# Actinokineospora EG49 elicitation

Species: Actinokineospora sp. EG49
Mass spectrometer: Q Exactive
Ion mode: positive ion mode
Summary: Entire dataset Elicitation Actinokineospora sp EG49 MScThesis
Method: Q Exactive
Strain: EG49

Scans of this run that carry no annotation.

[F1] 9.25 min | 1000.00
mass	Relative intensity
53.003	12
56.965	16
57.070	9
63.998	69
70.065	35
72.937	34
77.999	34
78.997	10
79.021	20
84.081	16
84.960	9
86.096	16
87.004	48
88.004	12
88.076	10
90.948	27
98.984	45
106.992	16
108.958	10
113.964	100
131.974	11
149.023	9

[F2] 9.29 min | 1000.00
mass	Relative intensity
53.003	13
56.965	18
63.998	83
70.065	35
72.044	9
72.937	35
77.999	36
78.997	8
79.021	23
84.081	15
84.960	10
86.096	14
87.004	49
88.004	8
88.076	11
90.948	35
98.984	49
106.992	15
108.958	10
113.964	100
131.974	10
149.023	9

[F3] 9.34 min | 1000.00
mass	Relative intensity
53.003	12
56.965	16
57.070	9
63.998	60
70.065	36
72.937	36
77.999	35
78.997	11
79.021	17
84.081	19
84.960	10
86.096	14
87.004	48
88.004	10
88.076	9
90.948	27
98.984	46
106.992	16
108.958	13
113.964	100
131.974	11
149.023	9

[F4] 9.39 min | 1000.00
mass	Relative intensity
53.003	12
56.965	18
57.070	9
63.998	68
70.065	35
72.044	8
72.937	35
77.999	36
78.997	10
79.021	16
84.081	19
86.096	13
87.004	55
88.004	11
88.076	9
90.948	27
98.984	48
106.992	16
108.958	10
113.964	100
131.974	10
149.023	10

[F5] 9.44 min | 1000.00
mass	Relative intensity
53.003	11
56.965	16
57.070	9
63.998	72
70.065	37
72.937	35
77.999	33
78.997	8
79.021	16
84.081	16
84.960	9
86.096	13
87.004	53
88.004	11
88.076	8
90.948	25
98.984	45
106.992	16
108.958	9
113.964	100
131.974	9
149.023	9

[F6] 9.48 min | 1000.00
mass	Relative intensity
53.003	11
56.965	16
57.070	11
63.998	63
70.065	34
72.937	36
77.999	34
78.997	10
79.021	18
84.081	17
84.960	9
86.096	14
87.004	49
88.004	12
88.076	10
90.948	27
98.984	46
106.992	18
108.958	12
113.964	100
131.974	11
149.023	11

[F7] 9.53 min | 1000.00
mass	Relative intensity
53.003	12
56.965	18
57.070	9
63.998	69
70.065	33
72.937	35
77.999	35
78.997	9
79.021	21
84.081	19
84.960	10
86.096	12
87.004	56
88.004	10
88.076	10
90.948	29
98.984	45
106.992	16
108.958	11
113.964	100
131.974	11
149.023	9

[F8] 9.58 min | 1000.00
mass	Relative intensity
53.003	11
56.965	18
63.998	74
70.065	32
72.044	9
72.937	34
77.999	33
78.997	9
79.021	24
84.081	17
84.960	11
86.096	13
87.004	44
88.004	11
88.076	11
90.948	30
98.984	45
106.992	16
108.958	11
113.964	100
131.974	11
149.023	10

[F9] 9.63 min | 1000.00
mass	Relative intensity
53.003	12
56.965	17
63.998	70
70.065	35
72.044	9
72.937	35
77.999	36
78.997	9
79.021	20
84.081	18
84.960	10
86.096	15
87.004	50
88.004	12
88.076	10
90.948	35
98.984	50
106.992	15
108.958	9
113.964	100
131.974	13
149.023	9

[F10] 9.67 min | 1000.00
mass	Relative intensity
53.003	11
56.965	17
57.070	8
63.998	57
70.065	29
72.937	33
77.999	29
78.997	9
79.021	17
84.081	17
84.960	10
86.096	11
87.004	46
88.004	10
88.076	9
90.948	26
98.984	43
106.992	15
108.958	10
113.964	100
131.974	11
149.023	9

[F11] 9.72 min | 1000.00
mass	Relative intensity
53.003	11
56.965	17
63.998	65
70.065	32
72.937	35
77.999	32
78.997	10
79.021	18
84.081	17
84.960	9
86.096	12
87.004	51
88.004	13
88.076	11
90.948	29
98.984	44
106.992	14
108.958	10
113.964	100
115.964	8
131.974	12
149.023	11

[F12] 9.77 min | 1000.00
mass	Relative intensity
53.003	11
56.965	17
57.070	9
63.998	60
70.065	30
72.937	38
77.999	33
78.997	9
79.021	19
84.081	19
84.960	11
86.096	13
87.004	52
88.004	11
88.076	11
90.948	27
98.984	45
106.992	17
108.958	12
113.964	100
131.974	10
149.023	11

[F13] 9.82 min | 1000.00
mass	Relative intensity
53.003	10
56.965	17
63.998	55
70.065	30
72.937	34
77.999	34
78.997	10
79.021	14
84.081	15
84.960	9
86.096	11
87.004	50
88.004	10
88.076	8
90.948	32
98.984	42
106.992	15
108.958	9
113.964	100
115.964	7
131.974	9
149.023	9

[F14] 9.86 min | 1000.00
mass	Relative intensity
53.003	11
56.965	18
63.998	58
70.065	31
72.044	9
72.937	36
77.999	31
78.997	9
79.021	18
84.081	16
84.960	11
86.096	13
87.004	45
88.004	12
88.076	11
90.948	30
98.984	45
106.992	16
108.958	10
113.964	100
131.974	12
149.023	10

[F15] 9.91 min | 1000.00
mass	Relative intensity
53.003	11
56.965	17
63.998	58
70.065	33
72.044	8
72.937	34
77.999	36
78.997	11
79.021	16
84.081	16
84.960	9
86.096	14
87.004	48
88.004	10
88.076	11
90.948	28
98.984	47
106.992	15
108.958	11
113.964	100
131.974	11
149.023	9

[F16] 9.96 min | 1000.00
mass	Relative intensity
53.003	11
56.965	17
57.070	8
63.998	60
70.065	29
72.937	33
77.999	36
78.997	8
79.021	15
84.081	16
84.960	9
86.096	10
87.004	56
88.004	12
88.076	9
90.948	26
98.984	41
106.992	17
108.958	9
113.964	100
131.974	10
149.023	8

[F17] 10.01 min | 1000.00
mass	Relative intensity
53.003	11
56.943	7
56.965	18
63.998	59
70.065	33
72.937	33
77.999	33
78.997	11
79.021	18
84.081	16
84.960	11
86.096	12
87.004	47
88.004	12
88.076	12
90.948	31
98.984	46
106.992	15
108.958	11
113.964	100
131.974	11
149.023	10

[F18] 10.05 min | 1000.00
mass	Relative intensity
53.003	12
56.965	18
63.998	55
70.065	32
72.044	9
72.937	32
77.999	32
78.997	10
79.021	16
84.081	15
84.960	9
86.096	13
87.004	48
88.004	10
88.076	11
90.948	29
98.984	46
106.992	15
108.958	12
113.964	100
131.974	11
149.023	10

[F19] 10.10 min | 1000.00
mass	Relative intensity
53.003	10
56.965	15
63.998	49
70.065	28
72.937	33
77.999	35
78.997	9
79.021	13
84.081	17
84.960	9
86.096	11
87.004	51
88.004	10
88.076	10
90.948	27
98.984	42
99.948	8
106.992	15
108.958	11
113.964	100
131.974	12
149.023	10

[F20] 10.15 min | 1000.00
mass	Relative intensity
53.003	11
56.965	16
63.998	57
70.065	29
72.937	32
77.999	36
78.997	9
79.021	17
84.081	17
84.960	11
86.096	12
87.004	49
88.004	11
88.076	11
90.948	29
98.984	45
99.948	8
106.992	17
108.958	12
113.964	100
131.974	11
149.023	9

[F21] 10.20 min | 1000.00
mass	Relative intensity
53.003	11
56.965	18
63.998	50
70.065	28
72.937	34
77.999	33
78.997	10
79.021	14
84.081	17
84.960	9
86.096	9
87.004	48
88.004	13
88.076	9
90.948	29
98.984	43
99.948	10
106.992	16
108.958	12
113.964	100
131.974	12
149.023	9

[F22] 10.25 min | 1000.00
mass	Relative intensity
53.003	9
56.965	18
63.998	57
70.065	30
72.937	33
77.999	32
78.997	9
79.021	19
84.081	15
84.960	11
86.096	11
87.004	45
88.004	11
88.076	12
90.948	29
98.984	43
99.948	8
106.992	16
108.958	10
113.964	100
131.974	12
149.023	9

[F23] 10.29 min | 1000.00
mass	Relative intensity
53.003	12
56.965	19
63.998	51
70.065	30
72.937	34
77.999	37
78.997	10
79.021	12
84.081	15
86.096	12
87.004	51
88.004	11
88.076	8
90.948	30
98.984	48
99.948	8
106.992	14
108.958	11
113.964	100
115.964	7
131.974	11
149.023	9

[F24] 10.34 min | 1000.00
mass	Relative intensity
53.003	9
56.965	19
63.998	52
70.065	27
72.044	7
72.937	32
77.999	33
78.997	9
79.021	16
84.081	16
84.960	8
86.096	10
87.004	50
88.004	12
88.076	10
90.948	27
98.984	40
106.992	15
108.958	8
113.964	100
131.974	11
149.023	8

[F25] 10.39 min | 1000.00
mass	Relative intensity
53.003	11
56.965	16
63.998	49
70.065	27
72.937	30
77.999	35
78.997	9
79.021	13
84.081	18
84.960	8
86.096	12
87.004	51
88.004	10
88.076	9
90.948	28
98.984	45
99.948	8
106.992	17
108.958	12
113.964	100
131.974	11
149.023	10

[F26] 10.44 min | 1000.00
mass	Relative intensity
53.003	10
56.965	18
63.998	46
70.065	29
72.937	32
77.999	34
78.997	10
79.021	14
84.081	16
84.960	9
86.096	12
87.004	50
88.004	12
88.076	10
90.948	30
98.984	45
99.948	8
106.992	16
108.958	11
113.964	100
131.974	12
149.023	11

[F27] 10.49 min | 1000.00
mass	Relative intensity
53.003	9
56.965	17
63.998	49
70.065	26
72.937	30
77.999	35
78.997	8
79.021	14
84.081	15
84.960	9
86.096	10
87.004	51
88.004	10
88.076	8
90.948	24
98.984	36
99.948	7
106.992	14
108.958	9
113.964	100
131.974	9
149.023	8

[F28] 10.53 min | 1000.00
mass	Relative intensity
53.003	9
56.965	17
63.998	48
70.065	25
72.937	33
77.999	33
78.997	9
79.021	13
84.081	16
84.960	9
86.096	13
87.004	52
88.004	11
88.076	7
90.948	25
98.984	41
99.948	8
106.992	16
108.958	10
113.964	100
131.974	11
149.023	9

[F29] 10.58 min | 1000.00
mass	Relative intensity
53.003	12
56.965	17
63.998	43
70.065	32
72.044	7
72.937	32
77.999	42
78.997	9
79.021	9
84.081	14
84.960	7
86.096	13
87.004	49
88.004	12
90.948	31
98.984	48
99.948	7
106.992	14
108.958	12
113.964	100
131.974	9
149.023	10

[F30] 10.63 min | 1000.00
mass	Relative intensity
53.003	9
56.965	16
57.070	7
63.998	49
70.065	24
72.937	30
77.999	33
78.997	8
79.021	15
84.081	15
84.960	9
86.096	11
87.004	52
88.004	10
88.076	10
90.948	23
98.984	36
106.992	16
108.958	9
113.964	100
131.974	8
149.023	8

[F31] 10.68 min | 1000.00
mass	Relative intensity
53.003	10
56.965	18
57.070	8
63.998	56
70.065	34
72.937	35
77.999	36
78.997	10
79.021	12
84.081	19
84.960	8
86.096	14
87.004	53
88.004	10
90.948	24
98.984	47
99.948	8
106.992	16
108.958	12
113.964	100
131.974	11
149.023	10

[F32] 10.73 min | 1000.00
mass	Relative intensity
53.003	10
56.965	19
63.998	49
70.065	27
72.044	8
72.937	32
77.999	32
78.997	9
79.021	13
84.081	15
84.960	8
86.096	12
87.004	48
88.004	11
88.076	11
90.948	32
98.984	43
106.992	16
108.958	11
113.964	100
131.974	12
149.023	9

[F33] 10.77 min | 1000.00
mass	Relative intensity
53.003	10
56.965	17
63.998	46
70.065	29
72.937	33
77.999	34
78.997	10
79.021	13
84.081	17
84.960	9
86.096	13
87.004	49
88.004	11
88.076	10
90.948	29
98.984	43
99.948	8
106.992	16
108.958	12
113.964	100
131.974	13
149.023	8

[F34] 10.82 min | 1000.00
mass	Relative intensity
53.003	10
56.965	18
63.998	51
70.065	29
72.937	32
77.999	35
78.997	9
79.021	16
84.081	18
84.960	10
86.096	13
87.004	49
88.004	11
88.076	9
90.948	27
98.984	43
106.992	15
108.958	11
113.964	100
115.964	7
131.974	11
149.023	8

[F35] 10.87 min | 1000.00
mass	Relative intensity
53.003	10
56.965	18
63.998	52
70.065	28
72.937	36
77.999	36
78.997	8
79.021	15
84.081	16
84.960	8
86.096	9
87.004	53
88.004	9
88.076	10
90.948	23
98.984	41
99.948	6
106.992	13
108.958	10
113.964	100
131.974	10
149.023	9

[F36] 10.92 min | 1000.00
mass	Relative intensity
53.003	9
56.965	17
63.998	47
70.065	26
72.937	33
77.999	36
78.997	8
79.021	15
84.081	16
84.960	10
86.096	8
87.004	50
88.004	11
88.076	9
90.948	26
98.984	40
106.992	14
108.958	11
113.964	100
115.964	8
131.974	12
149.023	9

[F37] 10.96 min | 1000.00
mass	Relative intensity
53.003	10
56.965	16
63.998	45
70.065	28
72.937	31
77.999	34
78.997	9
79.021	12
84.081	16
84.960	8
86.096	10
87.004	50
88.004	11
88.076	9
90.948	25
98.984	42
99.948	8
106.992	16
108.958	11
113.964	100
131.974	11
149.023	10

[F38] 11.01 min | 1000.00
mass	Relative intensity
53.003	11
56.965	18
63.998	47
70.065	26
71.086	9
72.937	33
77.999	35
78.997	10
79.021	14
84.081	18
84.960	10
86.096	12
87.004	55
88.004	10
88.076	11
90.948	24
98.984	41
106.992	15
108.958	11
113.964	100
131.974	11
149.023	9

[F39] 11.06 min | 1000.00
mass	Relative intensity
53.003	11
56.965	17
63.998	46
70.065	25
71.086	12
72.937	31
77.999	36
79.021	13
84.081	16
86.096	12
87.004	50
88.004	10
88.076	11
90.948	25
98.984	39
99.080	9
106.992	16
108.958	9
113.964	100
131.974	11
149.023	9
372.142	11

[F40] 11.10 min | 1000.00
mass	Relative intensity
53.003	12
56.965	18
63.998	48
70.065	33
71.086	24
72.937	34
77.999	38
79.021	12
84.081	17
86.096	15
87.004	57
88.004	13
88.076	13
90.948	22
98.984	43
99.080	18
106.992	16
113.964	100
160.075	10
188.070	10
286.144	18
372.142	24

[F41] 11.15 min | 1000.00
mass	Relative intensity
53.003	12
56.965	18
63.998	47
70.065	27
71.086	38
72.937	36
77.999	35
79.021	11
84.081	21
86.096	16
87.004	53
88.076	16
90.948	25
98.984	45
99.080	29
106.992	17
108.958	11
113.964	100
160.076	20
188.071	14
286.144	30
372.142	40

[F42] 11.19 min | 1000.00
mass	Relative intensity
53.003	13
56.965	17
63.998	48
70.065	29
71.086	52
72.937	32
77.999	32
79.021	16
84.081	22
86.096	21
87.004	61
88.076	16
90.948	20
98.984	40
99.080	46
106.992	13
108.958	13
113.964	100
160.076	26
188.071	23
286.144	48
372.142	60

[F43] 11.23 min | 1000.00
mass	Relative intensity
53.003	15
56.965	17
63.998	43
70.065	29
71.086	77
72.937	35
77.999	36
84.081	23
86.096	27
87.004	54
88.076	17
90.948	22
91.054	19
98.984	43
99.081	67
113.964	100
148.076	14
160.076	38
188.071	32
286.144	64
332.149	14
372.142	75

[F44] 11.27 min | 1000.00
mass	Relative intensity
53.003	15
63.998	32
70.065	26
71.086	100
72.937	30
77.999	32
84.081	25
86.097	38
87.004	54
88.076	15
90.948	19
91.054	30
98.984	36
99.081	87
113.964	86
148.076	17
160.076	53
188.071	47
286.144	86
332.149	19
372.142	93
373.145	15

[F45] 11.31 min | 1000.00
mass	Relative intensity
63.998	31
70.065	16
71.086	99
72.937	21
77.999	24
84.081	19
86.097	40
87.004	44
91.054	29
98.984	29
99.081	90
113.964	58
148.076	22
151.039	18
160.076	56
188.071	53
274.144	16
286.144	97
287.147	15
332.149	23
372.142	100
373.145	15

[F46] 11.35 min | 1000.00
mass	Relative intensity
63.998	27
70.065	12
71.086	99
72.937	14
77.999	15
84.081	15
86.097	39
87.004	27
91.054	31
98.984	17
99.081	93
113.964	42
148.076	21
151.039	17
160.076	59
188.071	58
274.144	16
286.144	100
287.147	13
332.150	36
372.142	80
373.146	12

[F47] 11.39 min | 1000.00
mass	Relative intensity
63.998	18
71.086	100
72.937	11
77.999	12
84.081	15
86.097	50
87.004	20
91.054	40
98.984	17
99.081	94
113.964	29
148.076	20
151.039	17
160.076	55
188.071	54
233.165	13
274.144	12
286.144	93
287.147	13
332.150	34
372.142	63
373.146	9

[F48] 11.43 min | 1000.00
mass	Relative intensity
63.998	21
71.086	93
72.937	14
77.999	15
84.081	25
86.097	90
87.004	26
91.054	72
98.984	19
99.081	92
113.964	40
148.076	18
151.039	18
160.076	54
188.071	53
233.165	22
274.144	14
286.144	100
287.147	13
332.149	34
372.142	76
404.079	13

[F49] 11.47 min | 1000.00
mass	Relative intensity
63.998	15
70.065	8
71.086	46
72.937	9
77.999	11
84.081	28
86.097	100
87.004	22
91.054	81
98.984	13
99.081	43
113.964	28
148.076	9
151.039	8
160.076	25
188.071	24
233.165	32
274.144	7
286.144	46
332.149	12
372.142	43
373.145	7

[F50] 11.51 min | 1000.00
mass	Relative intensity
56.965	4
63.998	12
70.065	7
71.086	19
72.937	8
77.999	9
84.081	24
86.097	100
87.004	15
87.100	5
88.076	4
90.948	5
91.054	83
92.058	5
98.984	10
99.081	16
113.964	24
160.076	10
188.071	9
233.165	34
286.144	18
372.142	18

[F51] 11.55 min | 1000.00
mass	Relative intensity
56.965	4
63.998	11
70.065	7
71.086	9
72.937	10
77.999	10
84.081	24
86.096	100
87.004	17
87.100	4
90.948	5
91.054	84
92.058	4
98.984	11
99.080	7
106.992	4
113.964	26
188.070	4
233.165	31
234.168	4
286.144	6
372.142	10

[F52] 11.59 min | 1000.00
mass	Relative intensity
56.965	6
63.998	15
70.065	9
71.086	4
72.937	13
77.999	14
79.021	4
84.081	26
86.096	100
87.004	23
87.100	4
88.076	4
90.948	7
91.054	83
92.058	5
98.984	13
106.992	6
108.958	4
113.964	38
233.165	33
234.168	4
372.141	4

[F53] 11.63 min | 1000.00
mass	Relative intensity
53.003	6
56.965	10
63.998	26
70.065	16
72.937	20
77.999	23
79.021	7
84.081	30
84.960	6
86.096	100
87.004	38
88.004	7
88.076	6
90.948	12
91.054	78
98.984	26
106.992	10
108.958	7
113.964	63
131.974	6
149.023	6
233.165	28

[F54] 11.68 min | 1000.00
mass	Relative intensity
53.003	9
56.965	18
63.998	42
70.065	25
72.937	33
77.999	35
78.997	9
79.021	13
84.081	28
84.960	9
86.096	65
87.004	50
88.004	10
88.076	10
90.948	27
91.054	56
98.984	38
106.992	16
108.958	10
113.964	100
131.974	11
233.165	15

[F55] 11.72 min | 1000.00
mass	Relative intensity
53.003	10
56.965	17
63.998	42
70.065	24
72.937	33
77.999	39
78.997	9
79.021	13
84.081	22
84.960	10
86.096	26
87.004	58
88.004	12
88.076	10
90.948	25
91.054	18
98.984	41
106.992	17
108.958	10
113.964	100
131.974	11
149.023	10

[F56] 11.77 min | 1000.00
mass	Relative intensity
53.003	11
56.965	19
63.998	48
70.065	27
72.937	34
77.999	35
78.997	9
79.021	13
84.081	17
84.960	11
86.096	19
87.004	50
88.004	11
88.076	10
90.948	27
91.054	11
98.984	46
106.992	17
108.958	11
113.964	100
131.974	11
149.023	11

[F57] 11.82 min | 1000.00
mass	Relative intensity
53.003	9
56.965	17
63.998	36
70.065	25
72.937	33
77.999	38
78.997	9
79.021	10
84.081	16
84.960	9
86.096	12
87.004	55
88.004	12
88.076	11
90.948	25
98.984	43
106.992	16
108.958	13
113.964	100
115.964	8
131.974	13
149.023	11

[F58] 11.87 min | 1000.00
mass	Relative intensity
53.003	9
56.965	19
63.998	37
70.065	27
72.937	30
77.999	36
78.997	9
79.021	10
84.081	16
84.960	10
86.096	11
87.004	50
88.004	11
88.076	10
90.948	27
98.984	41
99.948	8
106.992	14
108.958	9
113.964	100
131.974	12
149.023	10

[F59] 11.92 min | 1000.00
mass	Relative intensity
53.003	10
56.965	17
63.998	34
70.065	25
72.044	7
72.937	31
77.999	34
78.997	9
79.021	9
84.081	15
84.960	8
86.096	10
87.004	47
88.004	11
88.076	12
90.948	29
98.984	42
106.992	14
108.958	11
113.964	100
131.974	12
149.023	9

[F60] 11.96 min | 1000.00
mass	Relative intensity
53.003	10
56.965	17
63.998	32
70.065	24
72.937	30
77.999	37
78.997	10
79.021	7
84.081	15
84.960	10
86.096	10
87.004	53
88.004	12
88.076	9
90.948	24
98.984	41
106.992	14
108.958	11
113.964	100
115.964	7
131.974	11
149.023	9

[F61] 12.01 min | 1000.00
mass	Relative intensity
53.003	9
56.965	18
63.998	30
70.065	24
71.086	7
72.937	28
77.999	35
78.997	9
79.021	8
84.081	14
84.960	8
86.096	9
87.004	52
88.004	12
88.076	11
90.948	27
98.984	39
106.992	15
108.958	10
113.964	100
131.974	12
149.023	8

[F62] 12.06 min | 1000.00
mass	Relative intensity
53.003	11
56.965	19
63.998	33
70.065	25
72.937	34
77.999	37
78.997	10
79.021	10
84.081	17
84.960	9
86.096	10
87.004	56
88.004	12
88.076	11
90.948	23
98.984	40
99.948	9
106.992	16
108.958	12
113.964	100
131.974	11
149.023	10

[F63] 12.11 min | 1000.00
mass	Relative intensity
53.003	10
56.965	18
63.998	34
70.065	25
71.086	12
72.937	31
77.999	36
78.997	9
79.021	10
84.081	16
84.960	9
86.096	9
87.004	52
88.004	12
88.076	11
90.948	28
98.984	42
106.992	16
108.958	11
113.964	100
131.974	11
149.023	9
